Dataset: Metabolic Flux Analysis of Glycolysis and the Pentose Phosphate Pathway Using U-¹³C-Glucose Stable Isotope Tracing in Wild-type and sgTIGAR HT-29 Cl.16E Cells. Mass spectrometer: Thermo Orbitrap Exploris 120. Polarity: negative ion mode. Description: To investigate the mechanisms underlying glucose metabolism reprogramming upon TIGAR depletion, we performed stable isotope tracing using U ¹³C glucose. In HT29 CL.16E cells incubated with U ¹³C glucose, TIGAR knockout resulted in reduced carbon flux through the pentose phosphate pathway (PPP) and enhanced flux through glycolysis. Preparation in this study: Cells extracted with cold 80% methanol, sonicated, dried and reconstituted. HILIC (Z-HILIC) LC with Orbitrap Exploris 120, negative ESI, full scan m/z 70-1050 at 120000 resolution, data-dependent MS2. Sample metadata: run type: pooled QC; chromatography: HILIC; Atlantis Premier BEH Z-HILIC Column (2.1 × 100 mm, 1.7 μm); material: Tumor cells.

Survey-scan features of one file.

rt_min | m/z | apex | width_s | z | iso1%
1.59 | 161.022 | 8.2e4 | 2 | - | -
1.59 | 316.921 | 3.9e4 | 5 | - | -
1.59 | 217.833 | 2.3e4 | 4 | - | -
1.59 | 158.035 | 2.3e4 | 4 | - | -
1.60 | 201.071 | 5.9e4 | 4 | - | -
1.60 | 213.951 | 4.7e4 | 4 | - | -
1.60 | 307.151 | 4.7e4 | 4 | - | -
1.60 | 159.919 | 4.6e4 | 3 | - | -
1.60 | 193.911 | 4.4e4 | 3 | - | -
1.60 | 370.146 | 4.4e4 | 4 | - | -
1.60 | 273.883 | 4.2e4 | 2 | - | -
1.60 | 180.842 | 3.9e4 | 3 | - | -
1.60 | 154.916 | 2.2e4 | 2 | - | -
1.60 | 162.914 | 9.5e4 | 3 | - | -
1.60 | 205.083 | 3.8e4 | 4 | - | -
1.60 | 163.912 | 3.5e4 | 3 | - | -
1.60 | 178.844 | 3.1e4 | 3 | - | -
1.60 | 151.914 | 2.9e4 | 4 | - | -
1.60 | 182.909 | 2.9e4 | 4 | - | -
1.60 | 250.891 | 2.7e4 | 2 | - | -
1.60 | 246.864 | 2.5e4 | 3 | - | -
1.60 | 222.874 | 2.4e4 | 3 | - | -
1.60 | 186.906 | 2.0e4 | 4 | - | -
1.61 | 203.087 | 1.3e5 | 4 | - | -
1.61 | 220.065 | 3.3e4 | 6 | - | -
1.61 | 212.943 | 3.3e4 | 3 | - | -
1.61 | 190.108 | 2.6e4 | 5 | - | -
1.61 | 203.074 | 2.3e4 | 4 | - | -
1.62 | 213.916 | 1.8e5 | 4 | - | -
1.62 | 208.119 | 1.7e5 | 6 | 1 | 9
1.62 | 160.038 | 1.0e5 | 2 | - | -
1.62 | 161.022 | 9.7e4 | 2 | - | -
1.62 | 250.976 | 6.6e4 | 4 | - | -
1.62 | 184.984 | 4.5e4 | 5 | - | -
1.62 | 239.904 | 2.4e4 | 4 | - | -
1.63 | 168.887 | 9.3e4 | 5 | - | -
1.63 | 186.898 | 8.6e4 | 3 | - | -
1.63 | 214.880 | 7.3e4 | 5 | - | -
1.63 | 206.975 | 4.8e4 | 5 | - | -
1.63 | 222.952 | 3.5e4 | 3 | - | -
1.63 | 261.827 | 2.9e4 | 4 | - | -
1.63 | 188.895 | 2.9e4 | 5 | - | -
1.63 | 238.913 | 2.8e4 | 5 | - | -
1.63 | 207.915 | 2.4e4 | 2 | - | -
1.64 | 335.975 | 2.3e5 | 2 | - | -
1.64 | 217.878 | 2.0e5 | 2 | - | -
1.64 | 173.882 | 1.6e5 | 2 | - | -
1.64 | 301.027 | 6.1e4 | 2 | - | -
1.64 | 332.977 | 3.5e4 | 2 | - | -
1.64 | 187.861 | 3.0e4 | 2 | - | -
1.64 | 189.858 | 2.0e4 | 2 | - | -
1.64 | 308.957 | 8.6e4 | 2 | - | -
1.64 | 281.938 | 5.7e4 | 6 | - | -
1.64 | 283.935 | 3.6e4 | 5 | - | -
1.64 | 310.954 | 3.1e4 | 2 | - | -
1.65 | 183.064 | 3.6e4 | 3 | - | -
1.66 | 167.979 | 2.9e4 | 3 | - | -
1.68 | 329.123 | 1.6e5 | 5 | 1 | 15
1.68 | 243.060 | 4.5e4 | 7 | - | -
1.68 | 292.097 | 3.6e4 | 5 | - | -
1.68 | 399.076 | 2.9e4 | 5 | - | -
1.68 | 329.029 | 2.5e4 | 7 | - | -
1.69 | 211.026 | 9.9e4 | 5 | 1 | 10
1.69 | 175.049 | 5.8e4 | 5 | 1 | 10
1.69 | 162.042 | 5.4e4 | 5 | - | -
1.69 | 317.073 | 3.6e4 | 5 | - | -
1.69 | 275.062 | 2.1e4 | 5 | - | -
1.70 | 295.079 | 3.1e4 | 6 | 1 | 25
1.70 | 330.026 | 2.3e4 | 7 | - | -
1.72 | 196.994 | 4.8e4 | 32 | - | -
1.73 | 190.054 | 1.3e5 | 6 | 1 | 8
1.73 | 275.032 | 2.8e4 | 6 | - | -
1.75 | 177.023 | 3.4e4 | 7 | 1 | 14
1.75 | 232.925 | 3.2e4 | 31 | - | -
1.75 | 192.067 | 2.6e4 | 7 | - | -
1.76 | 263.028 | 3.4e4 | 5 | - | -
1.76 | 304.055 | 2.3e4 | 5 | - | -
1.77 | 178.051 | 1.3e5 | 5 | - | -
1.77 | 188.093 | 1.2e5 | 6 | - | -
1.77 | 172.958 | 1.0e5 | 31 | - | -
1.77 | 331.959 | 2.1e4 | 17 | - | -
1.78 | 225.995 | 6.2e4 | 31 | - | -
1.78 | 276.943 | 3.7e4 | 30 | - | -
1.78 | 328.984 | 2.6e4 | 30 | - | -
1.78 | 345.015 | 2.2e4 | 28 | - | -
1.79 | 154.947 | 1.2e5 | 32 | - | -
1.79 | 263.013 | 4.1e4 | 28 | - | -
1.80 | 246.981 | 4.4e4 | 29 | - | -
1.80 | 358.946 | 2.1e4 | 30 | - | -
1.81 | 300.182 | 3.4e4 | 10 | 1 | 18
1.83 | 241.119 | 7.4e4 | 7 | 1 | 14
1.86 | 236.004 | 1.4e5 | 4 | 1 | 6
1.86 | 176.039 | 8.6e4 | 6 | 1 | 8
1.86 | 250.951 | 5.3e4 | 4 | - | -
1.86 | 261.016 | 2.9e4 | 6 | - | -
1.86 | 152.024 | 2.6e4 | 4 | - | -
1.86 | 220.985 | 2.1e4 | 5 | - | -
1.87 | 247.996 | 9.2e4 | 5 | - | -
1.91 | 204.067 | 3.9e4 | 5 | 1 | 14
1.91 | 169.048 | 4.2e4 | 7 | - | -
1.92 | 208.095 | 4.9e4 | 5 | 1 | 12
1.92 | 268.117 | 3.2e4 | 5 | - | -
1.92 | 184.019 | 2.3e4 | 4 | 1 | 18
1.93 | 208.061 | 3.0e4 | 10 | - | -
1.94 | 189.034 | 2.2e4 | 4 | - | -
1.94 | 283.068 | 2.0e4 | 4 | - | -
1.95 | 236.992 | 3.5e4 | 31 | 1 | 19
1.96 | 158.082 | 2.8e4 | 6 | - | -
1.97 | 180.053 | 2.3e4 | 4 | - | -
2.00 | 354.093 | 4.3e4 | 5 | 1 | 23
2.00 | 215.104 | 2.8e4 | 6 | - | -
2.01 | 349.076 | 1.8e5 | 5 | 1 | 15
2.01 | 352.051 | 1.7e5 | 5 | 1 | 12
2.01 | 357.068 | 4.2e4 | 5 | 1 | 23
2.01 | 325.032 | 2.4e4 | 5 | - | -
2.01 | 218.958 | 2.2e4 | 21 | - | -
2.03 | 365.032 | 2.5e4 | 18 | - | -
2.05 | 245.895 | 2.4e4 | 11 | - | -
2.06 | 291.181 | 2.0e4 | 8 | - | -
2.07 | 299.006 | 7.8e4 | 18 | - | -
2.07 | 243.899 | 5.8e4 | 13 | - | -
2.08 | 381.009 | 2.6e4 | 17 | - | -
2.08 | 198.904 | 2.0e4 | 15 | - | -
2.09 | 243.023 | 4.6e4 | 12 | - | -
2.09 | 266.990 | 2.7e4 | 5 | - | -
2.09 | 182.013 | 1.3e5 | 5 | 1 | 6
2.09 | 236.971 | 1.3e5 | 27 | 1 | 6
2.10 | 305.023 | 1.7e5 | 29 | - | -
2.10 | 219.978 | 6.2e4 | 24 | - | -
2.10 | 204.000 | 3.8e4 | 25 | 1 | 12
2.10 | 190.986 | 2.5e4 | 26 | - | -
2.11 | 223.020 | 1.9e5 | 29 | - | -
2.11 | 280.978 | 2.4e4 | 29 | - | -
2.11 | 252.088 | 2.4e4 | 6 | - | -
2.12 | 387.026 | 9.6e4 | 27 | 1 | 11
2.13 | 283.029 | 8.8e4 | 18 | - | -
2.13 | 218.006 | 4.8e4 | 39 | - | -
2.13 | 174.992 | 4.2e4 | 41 | - | -
2.13 | 238.969 | 2.3e4 | 29 | - | -
2.17 | 242.039 | 8.1e4 | 6 | 1 | 8
2.17 | 286.067 | 2.8e4 | 8 | - | -
2.17 | 161.936 | 2.4e4 | 25 | - | -
2.18 | 160.936 | 2.2e5 | 26 | - | -
2.18 | 157.062 | 6.9e4 | 6 | - | -
2.18 | 215.029 | 2.2e4 | 6 | - | -
2.19 | 204.064 | 1.0e5 | 7 | 1 | 14
2.19 | 391.125 | 8.4e4 | 6 | 1 | 33
2.19 | 281.009 | 3.7e4 | 6 | - | -
2.19 | 344.122 | 3.4e4 | 3 | - | -
2.19 | 236.023 | 2.7e4 | 6 | - | -
2.20 | 329.092 | 1.2e5 | 4 | 1 | 18
2.20 | 158.046 | 1.1e5 | 12 | 1 | 9
2.20 | 340.034 | 1.1e5 | 6 | - | -
2.20 | 282.008 | 8.1e4 | 6 | - | -
2.20 | 342.028 | 3.7e4 | 6 | - | -
2.20 | 218.103 | 2.0e5 | 5 | 1 | 10
2.20 | 286.141 | 1.2e5 | 4 | - | -
2.20 | 203.087 | 9.3e4 | 5 | - | -
2.20 | 262.049 | 6.7e4 | 7 | - | -
2.20 | 307.086 | 4.6e4 | 7 | - | -
2.20 | 190.068 | 4.4e4 | 4 | - | -
2.20 | 188.093 | 3.3e4 | 5 | - | -
2.20 | 325.089 | 3.2e4 | 4 | - | -
2.20 | 225.928 | 3.1e4 | 7 | - | -
2.20 | 179.935 | 2.6e4 | 14 | - | -
2.20 | 273.134 | 2.3e4 | 7 | - | -
2.20 | 333.031 | 2.2e4 | 2 | - | -
2.21 | 202.079 | 2.1e5 | 5 | 1 | 14
2.21 | 280.012 | 1.9e5 | 6 | - | -
2.21 | 341.031 | 1.2e5 | 6 | - | -
2.21 | 160.038 | 1.0e5 | 2 | - | -
2.21 | 161.022 | 8.8e4 | 2 | - | -
2.21 | 246.994 | 7.3e4 | 4 | - | -
2.21 | 398.157 | 5.2e4 | 3 | - | -
2.21 | 250.976 | 4.8e4 | 3 | - | -
2.21 | 257.140 | 4.2e4 | 6 | - | -
2.21 | 195.929 | 3.8e4 | 4 | - | -
2.21 | 291.091 | 3.6e4 | 5 | - | -
2.21 | 313.004 | 3.3e4 | 4 | - | -
2.21 | 314.112 | 3.0e4 | 4 | - | -
2.21 | 299.021 | 2.7e4 | 7 | - | -
2.21 | 328.011 | 2.6e4 | 5 | - | -
2.22 | 322.061 | 1.6e5 | 7 | 1 | 16
2.22 | 224.027 | 1.5e5 | 9 | 1 | 9
2.22 | 165.069 | 1.2e5 | 5 | - | -
2.22 | 298.130 | 7.6e4 | 5 | 1 | 17
2.22 | 159.939 | 7.2e4 | 39 | - | -
2.22 | 234.007 | 4.0e4 | 5 | - | -
2.22 | 201.071 | 3.7e4 | 5 | - | -
2.22 | 213.150 | 3.7e4 | 14 | - | -
2.22 | 315.002 | 3.1e4 | 4 | - | -
2.22 | 248.080 | 2.6e4 | 8 | - | -
2.22 | 311.150 | 2.3e4 | 6 | - | -
2.22 | 325.035 | 2.2e4 | 8 | - | -
2.23 | 175.018 | 5.5e4 | 3 | - | -
2.23 | 317.139 | 2.9e4 | 6 | - | -
2.23 | 306.083 | 1.7e5 | 8 | - | -
2.23 | 227.104 | 9.0e4 | 7 | - | -
2.23 | 265.023 | 3.2e4 | 7 | - | -
2.23 | 308.081 | 2.5e4 | 8 | - | -
